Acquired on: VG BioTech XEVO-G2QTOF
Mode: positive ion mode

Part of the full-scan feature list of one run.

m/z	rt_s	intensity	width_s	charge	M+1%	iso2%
224.160	416	1.7e2	2	-	-	-
130.966	416	3.0e2	3	-	-	-
199.173	417	1.2e2	3	-	-	-
90.508	417	2.5e2	1	-	-	-
1083.028	417	1.9e2	1	-	-	-
293.214	417	1.5e2	3	-	-	-
1105.890	417	1.2e2	3	-	-	-
158.000	418	1.7e2	2	-	-	-
140.994	418	1.5e2	1	-	-	-
147.930	418	1.1e2	2	-	-	-
130.054	418	1.2e2	3	-	-	-
141.979	418	1.3e2	5	-	-	-
223.168	418	1.2e2	5	-	-	-
90.506	419	3.1e2	4	-	-	-
158.004	419	1.8e2	3	-	-	-
1106.049	419	1.6e2	1	-	-	-
130.963	419	1.6e2	3	-	-	-
183.135	419	1.4e2	1	-	-	-
211.164	420	1.8e2	3	-	-	-
228.192	420	1.4e2	3	-	-	-
199.992	420	1.2e2	1	-	-	-
110.519	420	1.1e2	4	-	-	-
239.162	420	1.3e2	2	-	-	-
325.218	421	1.8e2	3	-	-	-
279.094	421	1.5e2	5	-	-	-
190.953	421	1.5e2	3	-	-	-
186.955	422	2.3e2	5	-	-	-
141.984	422	1.6e2	3	-	-	-
153.129	422	1.6e2	3	-	-	-
89.505	422	1.5e2	2	-	-	-
112.519	422	2.4e2	1	-	-	-
147.118	422	1.3e2	4	-	-	-
182.986	422	1.6e2	1	-	-	-
91.503	422	1.3e2	5	-	-	-
167.142	422	1.2e2	3	-	-	-
324.225	423	2.6e2	4	-	-	-
211.170	423	1.6e2	2	-	-	-
90.506	423	2.9e2	1	-	-	-
128.950	423	2.6e2	2	-	-	-
169.974	423	2.0e2	6	-	-	-
183.139	423	1.9e2	4	-	-	-
182.956	423	1.1e2	3	-	-	-
224.164	423	2.5e2	5	-	-	-
131.533	423	1.8e2	2	-	-	-
130.048	423	1.8e2	4	-	-	-
142.121	423	1.3e2	1	-	-	-
149.132	424	1.5e2	2	-	-	-
154.988	424	1.5e2	2	-	-	-
158.026	424	1.5e2	1	-	-	-
214.090	424	3.2e2	3	-	-	-
163.038	424	2.4e2	2	-	-	-
158.001	424	2.0e2	4	-	-	-
130.964	425	2.3e2	3	-	-	-
139.984	425	2.0e2	2	-	-	-
186.982	425	2.0e2	5	-	-	-
324.220	425	1.3e2	2	-	-	-
186.955	425	2.7e2	2	-	-	-
90.504	425	2.3e2	3	-	-	-
199.987	425	1.4e2	4	-	-	-
185.151	425	1.6e2	6	-	-	-
147.117	425	1.4e2	2	-	-	-
171.149	425	1.4e2	2	-	-	-
182.985	426	2.2e2	3	-	-	-
293.211	426	1.5e2	4	-	-	-
171.989	426	1.4e2	2	-	-	-
253.217	426	1.2e2	6	-	-	-
128.106	426	1.1e2	3	-	-	-
90.508	426	2.9e2	3	-	-	-
188.959	426	1.4e2	5	-	-	-
141.958	426	1.2e2	2	-	-	-
153.128	427	1.9e2	1	-	-	-
102.033	427	1.9e2	1	-	-	-
111.521	427	2.8e2	12	-	-	-
163.044	427	1.5e2	2	-	-	-
112.520	427	1.1e2	2	-	-	-
147.932	427	2.5e2	2	-	-	-
183.136	427	1.3e2	3	-	-	-
199.170	428	1.8e2	7	-	-	-
223.991	428	1.8e2	5	-	-	-
140.996	428	1.7e2	1	-	-	-
148.061	428	1.2e2	5	-	-	-
163.037	428	2.7e2	2	-	-	-
142.126	428	1.2e2	2	-	-	-
169.975	429	2.1e2	3	-	-	-
114.016	429	1.2e2	3	-	-	-
149.130	429	1.2e2	2	-	-	-
211.170	429	1.2e2	2	-	-	-
224.166	429	2.9e2	2	-	-	-
156.992	429	2.2e2	2	-	-	-
153.131	429	1.7e2	4	-	-	-
295.220	429	1.1e2	4	-	-	-
183.138	430	2.2e2	3	-	-	-
111.518	430	1.9e2	2	-	-	-
142.121	430	1.5e2	2	-	-	-
110.017	430	1.4e2	3	-	-	-
171.151	430	1.4e2	2	-	-	-
190.961	430	1.3e2	6	-	-	-
167.145	432	2.0e2	5	-	-	-
130.052	432	1.4e2	4	-	-	-
149.929	432	1.4e2	5	-	-	-
